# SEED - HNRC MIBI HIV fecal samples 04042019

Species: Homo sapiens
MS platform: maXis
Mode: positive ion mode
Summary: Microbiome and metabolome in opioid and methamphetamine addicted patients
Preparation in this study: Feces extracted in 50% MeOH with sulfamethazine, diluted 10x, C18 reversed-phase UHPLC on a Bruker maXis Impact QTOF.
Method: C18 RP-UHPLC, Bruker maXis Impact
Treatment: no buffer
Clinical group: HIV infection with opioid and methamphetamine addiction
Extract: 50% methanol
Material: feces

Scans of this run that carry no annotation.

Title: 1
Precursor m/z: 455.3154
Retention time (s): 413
• 80.9505/36
• 119.0883/38
• 141.0566/47
• 155.0705/48
• 165.0932/161
• 175.1488/35
• 397.2417/161
• 415.2552/71
• 433.2596/62
• 455.3117/999

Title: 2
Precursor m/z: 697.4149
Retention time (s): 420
• 323.2551/307
• 324.2610/105
• 339.1770/47
• 345.2401/42
• 357.2363/50
• 397.1799/41
• 639.4858/46
• 661.4696/209
• 662.4811/127
• 697.4138/999

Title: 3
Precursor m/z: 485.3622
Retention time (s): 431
• 321.2766/141
• 337.2076/65
• 343.2258/105
• 355.2158/49
• 483.3387/46
• 483.3824/44
• 485.3619/999

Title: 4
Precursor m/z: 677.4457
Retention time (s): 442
• 619.4393/40
• 677.4471/999

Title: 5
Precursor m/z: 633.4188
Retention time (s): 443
• 128.9517/20
• 267.2289/20
• 348.2608/104
• 366.2714/23
• 451.2185/36
• 575.4149/38
• 576.4080/19
• 614.4764/29
• 633.4200/999

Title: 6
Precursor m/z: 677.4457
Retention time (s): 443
• 619.4153/41
• 677.4468/999

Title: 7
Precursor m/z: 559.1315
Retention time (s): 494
• 223.0665/75
• 225.0473/31
• 227.0407/46
• 269.9926/29
• 281.0526/44
• 285.0110/47
• 299.0612/36
• 301.2116/32
• 355.0739/45
• 559.1305/999

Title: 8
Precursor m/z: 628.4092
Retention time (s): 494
• 267.2376/110
• 348.2542/65
• 349.2629/55
• 625.0371/57
• 625.3878/98
• 626.4064/54
• 628.4095/999

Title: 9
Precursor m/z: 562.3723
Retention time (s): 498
• 559.1288/144
• 560.1289/153
• 562.3708/999

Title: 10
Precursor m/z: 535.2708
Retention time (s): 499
• 282.2820/35
• 299.0591/24
• 435.2595/45
• 447.2248/35
• 449.2305/23
• 506.2297/43
• 507.2739/100
• 508.2520/25
• 508.2823/32
• 535.2700/999

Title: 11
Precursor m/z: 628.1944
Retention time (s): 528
• 207.0334/213
• 223.0644/628
• 267.0013/337
• 285.0101/322
• 299.0614/245
• 341.0193/268
• 355.0721/999
• 356.0721/390
• 357.0692/269
• 371.0996/218

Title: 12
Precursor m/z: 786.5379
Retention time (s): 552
• 148.0051/52
• 184.0736/133
• 401.3086/42
• 486.2613/46
• 502.2615/171
• 524.5072/95
• 606.6129/81
• 607.6265/53
• 624.6243/42
• 786.5385/999

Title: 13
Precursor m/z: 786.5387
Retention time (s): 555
• 148.0050/121
• 175.1337/70
• 184.0751/287
• 502.2588/221
• 503.2601/72
• 524.5073/94
• 606.6169/202
• 607.6252/82
• 624.6271/53
• 786.5378/999

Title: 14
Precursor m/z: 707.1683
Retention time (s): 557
• 142.9358/18
• 223.0659/37
• 225.0631/23
• 355.0737/42
• 356.0706/29
• 357.0682/35
• 361.0234/26
• 427.3141/58
• 431.0888/20
• 707.1707/999

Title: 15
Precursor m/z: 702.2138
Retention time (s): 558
• 223.0666/384
• 267.0009/164
• 281.0509/245
• 299.0602/284
• 355.0693/999
• 356.0710/334
• 357.0738/189
• 359.0277/234
• 371.1009/272
• 372.1050/137

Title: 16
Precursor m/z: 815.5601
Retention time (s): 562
• 184.0725/64
• 184.8931/18
• 284.8104/19
• 326.3074/44
• 534.5129/18
• 552.5355/169
• 553.5366/71
• 554.5356/38
• 813.5359/27
• 815.5607/999

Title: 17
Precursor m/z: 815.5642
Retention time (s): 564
• 184.0751/131
• 284.8173/20
• 326.3061/34
• 552.5373/269
• 553.5331/98
• 795.5507/21
• 815.5587/999

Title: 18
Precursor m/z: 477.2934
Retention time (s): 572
• 80.9491/70
• 91.0544/77
• 147.1202/117
• 184.8888/123
• 251.0473/81
• 253.0426/999
• 254.0458/118
• 309.1062/451
• 310.1094/85
• 365.1685/259

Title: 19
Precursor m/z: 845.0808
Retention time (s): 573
• 282.2833/18
• 284.8187/18
• 300.2942/20
• 587.5540/51
• 588.5436/20
• 666.6439/52
• 684.6450/24
• 685.6591/18
• 843.5508/25
• 845.0826/999

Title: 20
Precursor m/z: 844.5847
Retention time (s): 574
• 300.2932/21
• 588.5405/39
• 663.6459/17
• 666.6284/42
• 667.6349/18
• 684.6418/19
• 685.6517/21
• 719.5116/23
• 844.5821/999

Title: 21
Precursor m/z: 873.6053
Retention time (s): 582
• 186.1249/15
• 505.3340/13
• 563.3699/15
• 737.4832/15
• 871.5650/14
• 873.6019/999

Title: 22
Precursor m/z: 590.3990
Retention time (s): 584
• 587.5497/999
• 588.5549/389
• 590.4014/288

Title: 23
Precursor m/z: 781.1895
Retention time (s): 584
• 223.0634/47
• 225.0636/28
• 282.0526/32
• 341.0215/40
• 355.0710/56
• 356.0704/60
• 357.0689/80
• 371.1040/42
• 431.0887/33
• 781.1885/999

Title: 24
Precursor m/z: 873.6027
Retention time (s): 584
• 146.9127/13
• 233.1789/13
• 389.2469/16
• 429.3315/27
• 430.3363/15
• 795.5516/17
• 873.6013/999

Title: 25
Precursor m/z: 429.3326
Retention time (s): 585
• 151.0770/41
• 165.0919/115
• 166.0940/17
• 177.0920/25
• 184.8908/18
• 191.1103/32
• 205.1288/18
• 427.3037/47
• 429.3316/999

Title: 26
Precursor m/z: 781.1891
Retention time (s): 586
• 282.0547/65
• 299.0650/62
• 355.0695/113
• 356.0687/56
• 357.0750/60
• 373.0958/58
• 429.3363/56
• 778.5257/57
• 779.5337/95
• 781.1870/999

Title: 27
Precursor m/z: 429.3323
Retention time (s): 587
• 165.0909/135
• 184.8899/54
• 429.3325/999

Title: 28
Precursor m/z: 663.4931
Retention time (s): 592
• 128.0328/56
• 252.2729/29
• 264.2693/80
• 421.2624/132
• 429.3352/45
• 576.4634/146
• 577.4669/49
• 645.4697/29
• 660.9392/33
• 663.4907/999

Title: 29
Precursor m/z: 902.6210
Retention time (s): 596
• 538.2522/25
• 625.2578/21
• 626.2814/19
• 781.1931/16
• 844.2297/19
• 899.9590/17
• 900.2892/40
• 900.9421/27
• 902.6240/999

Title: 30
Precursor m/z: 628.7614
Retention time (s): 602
• 216.9234/19
• 299.0581/33
• 355.0667/20
• 443.3508/40
• 621.4194/23
• 625.3904/85
• 626.3999/62
• 628.7595/999
